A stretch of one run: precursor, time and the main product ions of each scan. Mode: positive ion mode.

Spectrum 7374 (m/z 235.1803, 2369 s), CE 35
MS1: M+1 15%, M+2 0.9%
m/z                   Relative intensity
===========================================
86.044                1.00
87.106                0.06

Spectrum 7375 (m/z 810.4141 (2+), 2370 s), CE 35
m/z                   Relative intensity
===========================================
737.132               1.00
736.302               0.88
680.056               0.76
802.004               0.40
1164.483              0.28
722.543               0.18
666.084               0.18
788.523               0.15
1165.536              0.15
681.164               0.14
787.745               0.13
1065.454              0.13
1221.457              0.11
801.319               0.08
1222.516              0.08
793.974               0.07
1066.388              0.07
994.358               0.07
723.587               0.06
793.128               0.06
1166.400              0.06
727.954               0.04

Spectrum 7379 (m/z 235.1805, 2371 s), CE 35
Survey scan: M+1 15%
m/z                   Relative intensity
===========================================
86.027                1.00
87.152                0.06

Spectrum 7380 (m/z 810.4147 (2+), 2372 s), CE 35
m/z                   Relative intensity
===========================================
736.387               1.00
737.077               0.95
680.086               0.88
801.818               0.51
1164.449              0.34
1165.518              0.19
681.046               0.16
1221.597              0.16
787.789               0.15
788.442               0.14
723.075               0.14
1065.450              0.13
666.552               0.13
802.516               0.12
665.880               0.11
722.391               0.10
738.041               0.09
1222.562              0.08
994.457               0.07
1166.559              0.06
792.830               0.06
789.047               0.06

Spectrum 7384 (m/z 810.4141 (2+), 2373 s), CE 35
m/z                   Relative intensity
===========================================
736.577               1.00
679.788               0.31
680.519               0.31
1164.446              0.22
737.586               0.17
666.149               0.15
787.810               0.12
788.592               0.11
802.116               0.10
1165.545              0.10
1065.398              0.09
723.059               0.09
722.392               0.08
1221.478              0.07
1066.415              0.06
727.690               0.05
1222.490              0.05
793.003               0.05
793.715               0.05
994.368               0.04
801.446               0.04
1166.477              0.04

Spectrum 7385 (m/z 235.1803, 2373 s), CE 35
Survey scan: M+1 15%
m/z                   Relative intensity
===========================================
86.040                1.00
87.113                0.06

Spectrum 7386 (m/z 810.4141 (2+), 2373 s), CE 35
m/z                   Relative intensity
===========================================
736.555               1.00
680.600               0.32
802.024               0.26
679.749               0.23
737.417               0.18
788.069               0.17
1164.382              0.17
1165.575              0.13
722.634               0.11
666.092               0.10
793.193               0.07
1065.403              0.07
1221.434              0.07
801.406               0.07
1222.574              0.05
738.105               0.04
994.359               0.04
1166.503              0.04
789.003               0.03
794.230               0.03
1066.406              0.03
667.139               0.03

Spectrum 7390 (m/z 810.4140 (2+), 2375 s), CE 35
m/z                   Relative intensity
===========================================
736.401               1.00
737.029               0.88
679.880               0.54
680.568               0.43
1164.446              0.32
788.067               0.24
1165.485              0.21
801.716               0.21
666.518               0.16
723.162               0.15
1065.428              0.15
1221.501              0.14
793.207               0.11
665.828               0.10
722.377               0.10
1066.470              0.09
1222.559              0.08
994.416               0.08
738.032               0.07
1166.508              0.06
789.041               0.06
681.547               0.05

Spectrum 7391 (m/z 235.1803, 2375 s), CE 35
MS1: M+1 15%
m/z                   Relative intensity
===========================================
86.050                1.00
87.073                0.06

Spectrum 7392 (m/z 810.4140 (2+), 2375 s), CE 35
m/z                   Relative intensity
===========================================
737.084               1.00
736.318               0.73
680.093               0.72
801.937               0.48
1164.478              0.29
788.100               0.25
1165.491              0.19
722.646               0.18
793.597               0.13
681.147               0.13
666.547               0.13
1065.388              0.11
1221.551              0.11
665.816               0.09
1166.539              0.08
1066.468              0.08
994.424               0.06
1222.541              0.06
788.955               0.05
308.195               0.05
727.684               0.04
456.200               0.04

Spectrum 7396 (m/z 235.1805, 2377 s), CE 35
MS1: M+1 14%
m/z                   Relative intensity
===========================================
86.048                1.00
87.107                0.06

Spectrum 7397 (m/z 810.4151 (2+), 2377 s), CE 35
m/z                   Relative intensity
===========================================
737.038               1.00
736.311               0.89
680.033               0.81
801.798               0.40
1164.384              0.27
788.052               0.23
1165.480              0.22
681.003               0.20
666.070               0.17
1065.419              0.15
722.382               0.15
1221.542              0.12
802.537               0.09
1066.399              0.08
994.440               0.08
1222.500              0.07
667.079               0.07
737.964               0.07
1166.570              0.07
723.004               0.07
793.493               0.06
789.037               0.06

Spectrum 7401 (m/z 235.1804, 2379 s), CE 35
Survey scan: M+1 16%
m/z                   Relative intensity
===========================================
86.058                1.00
87.069                0.06

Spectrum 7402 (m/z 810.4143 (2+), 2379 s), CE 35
m/z                   Relative intensity
===========================================
736.564               1.00
679.861               0.34
801.782               0.24
680.588               0.23
1164.430              0.20
737.492               0.20
722.622               0.14
1165.513              0.13
666.079               0.12
788.532               0.10
787.904               0.09
1065.464              0.08
1221.442              0.07
802.528               0.07
994.356               0.06
1066.526              0.05
1222.448              0.05
793.099               0.05
727.704               0.04
794.033               0.04
681.530               0.03
1166.515              0.03

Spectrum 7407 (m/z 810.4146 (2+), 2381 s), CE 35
m/z                   Relative intensity
===========================================
736.567               1.00
680.025               0.49
801.796               0.25
737.559               0.23
788.139               0.20
1164.456              0.19
681.073               0.12
722.618               0.11
666.100               0.11
1165.430              0.10
1221.513              0.09
1065.375              0.08
802.504               0.07
1166.431              0.05
994.460               0.05
1066.518              0.05
1222.557              0.05
793.562               0.05
789.096               0.04

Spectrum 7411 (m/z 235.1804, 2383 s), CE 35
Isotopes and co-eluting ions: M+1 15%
m/z                   Relative intensity
===========================================
86.048                1.00
87.161                0.06

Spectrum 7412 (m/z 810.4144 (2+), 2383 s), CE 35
m/z                   Relative intensity
===========================================
736.578               1.00
680.074               0.45
801.944               0.33
737.668               0.26
1164.400              0.18
666.155               0.13
681.057               0.12
1165.444              0.11
788.618               0.11
787.816               0.10
1065.447              0.07
723.098               0.07
1221.530              0.07
722.399               0.07
1222.497              0.06
1066.479              0.05
793.276               0.05
994.402               0.04
1166.471              0.04

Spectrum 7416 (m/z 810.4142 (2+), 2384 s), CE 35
m/z                   Relative intensity
===========================================
736.549               1.00
680.048               0.51
1164.458              0.20
737.545               0.20
787.919               0.15
722.653               0.15
1165.473              0.13
801.706               0.13
666.088               0.13
681.082               0.10
1221.374              0.08
1065.360              0.08
1222.513              0.07
788.848               0.06
793.178               0.06
1166.435              0.04
994.301               0.04
1066.520              0.04
723.582               0.03

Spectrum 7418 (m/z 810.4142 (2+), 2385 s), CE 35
m/z                   Relative intensity
===========================================
737.031               1.00
736.300               0.85
680.548               0.53
679.815               0.41
801.782               0.40
1164.455              0.31
788.116               0.24
722.636               0.21
1165.502              0.21
1221.446              0.13
1065.466              0.13
665.888               0.13
666.618               0.11
738.141               0.09
802.537               0.09
789.059               0.08
794.043               0.08
681.533               0.08
1222.492              0.07
793.167               0.07
1066.456              0.07
994.430               0.07

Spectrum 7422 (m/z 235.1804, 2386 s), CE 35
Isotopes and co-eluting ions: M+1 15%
m/z                   Relative intensity
===========================================
86.037                1.00
87.094                0.06

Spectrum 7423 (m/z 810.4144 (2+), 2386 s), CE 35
m/z                   Relative intensity
===========================================
737.035               1.00
736.281               0.98
680.512               0.54
801.820               0.48
679.818               0.45
1164.425              0.36
722.664               0.24
1165.432              0.17
787.893               0.16
665.801               0.16
666.609               0.14
788.585               0.13
802.550               0.13
1221.505              0.13
1065.396              0.12
1166.557              0.10
793.556               0.09
1222.560              0.08
737.924               0.08
681.536               0.08
994.376               0.07
1066.469              0.07

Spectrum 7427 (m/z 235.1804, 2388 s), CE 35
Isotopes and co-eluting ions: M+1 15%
m/z                   Relative intensity
===========================================
86.024                1.00
87.037                0.06

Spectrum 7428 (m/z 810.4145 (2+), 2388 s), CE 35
m/z                   Relative intensity
===========================================
736.610               1.00
680.022               0.49
801.834               0.30
737.626               0.22
1164.435              0.20
1165.453              0.13
722.667               0.13
666.009               0.12
788.592               0.10
681.053               0.10
1065.476              0.08
787.853               0.08
1221.476              0.07
802.452               0.07
1066.430              0.05
1222.513              0.04
667.062               0.04
994.316               0.04
1166.480              0.04
793.293               0.04
308.167               0.04
727.618               0.03

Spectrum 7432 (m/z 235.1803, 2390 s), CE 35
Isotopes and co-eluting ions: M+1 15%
m/z                   Relative intensity
===========================================
86.045                1.00
87.102                0.06

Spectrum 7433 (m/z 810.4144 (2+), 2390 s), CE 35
m/z                   Relative intensity
===========================================
736.385               1.00
737.147               0.93
801.916               0.54
680.492               0.45
679.787               0.44
1164.453              0.30
788.070               0.27
1165.523              0.21
723.093               0.13
1065.413              0.13
1221.487              0.12
665.862               0.12
722.387               0.11
666.652               0.11
793.273               0.09
1066.418              0.08
1222.447              0.08
789.078               0.06
681.336               0.06
794.153               0.06
994.377               0.05
1166.531              0.05

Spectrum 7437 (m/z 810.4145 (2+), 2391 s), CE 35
m/z                   Relative intensity
===========================================
736.394               1.00
737.041               0.92
680.100               0.82
1164.423              0.30
788.055               0.29
801.890               0.26
1165.505              0.20
681.057               0.18
665.889               0.17
793.168               0.14
1221.535              0.14
723.075               0.13
722.414               0.13
666.792               0.13
1222.579              0.12
1065.412              0.11
1066.443              0.10
737.945               0.09
994.396               0.07
1166.568              0.07
727.742               0.05
679.479               0.05

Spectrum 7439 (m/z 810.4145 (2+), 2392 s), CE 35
m/z                   Relative intensity
===========================================
736.581               1.00
801.918               0.32
679.759               0.30
680.529               0.30
1164.525              0.21
737.518               0.20
788.070               0.14
666.167               0.12
722.605               0.11
1165.507              0.10
1065.407              0.09
1221.519              0.08
793.098               0.06
1222.558              0.05
1066.447              0.04
788.934               0.04
994.365               0.04
793.954               0.04
681.461               0.04
727.774               0.04
1166.488              0.04
723.536               0.04

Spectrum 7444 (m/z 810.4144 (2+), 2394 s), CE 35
m/z                   Relative intensity
===========================================
736.581               1.00
680.048               0.45
802.149               0.26
737.664               0.20
1164.414              0.18
681.028               0.12
1165.481              0.12
722.581               0.11
666.104               0.11
788.527               0.10
787.807               0.09
1065.407              0.07
1221.497              0.06
1222.474              0.05
1066.481              0.05
1166.556              0.05
801.432               0.04
994.361               0.04
667.163               0.03
723.542               0.03
793.470               0.03
794.220               0.03

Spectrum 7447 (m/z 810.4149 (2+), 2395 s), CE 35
m/z                   Relative intensity
===========================================
736.324               1.00
737.012               0.96
680.471               0.50
679.823               0.46
1164.441              0.31
787.945               0.25
801.698               0.23
722.665               0.21
1165.417              0.20
1065.461              0.15
1221.427              0.14
666.583               0.13
665.850               0.12
793.177               0.11
737.970               0.10
1222.536              0.10
727.742               0.08
1066.446              0.08
1166.403              0.07
994.423               0.06
793.954               0.06
681.531               0.05

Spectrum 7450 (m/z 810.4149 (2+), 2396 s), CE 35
m/z                   Relative intensity
===========================================
736.356               1.00
737.046               0.86
801.904               0.48
680.504               0.46
679.811               0.40
1164.423              0.29
788.097               0.24
1165.516              0.20
722.598               0.18
1065.382              0.14
1221.514              0.13
666.554               0.12
665.767               0.11
738.092               0.09
994.388               0.08
1222.571              0.08
1066.484              0.07
793.272               0.07
788.953               0.06
723.507               0.06
1166.526              0.06
681.505               0.06

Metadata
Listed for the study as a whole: Jatropha curcas, blank sample
MS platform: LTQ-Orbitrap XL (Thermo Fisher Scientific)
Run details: organism: Jatropha curcas; dev stage: stage 3; isolate: KDRI2022_SE15_JC0003
Study: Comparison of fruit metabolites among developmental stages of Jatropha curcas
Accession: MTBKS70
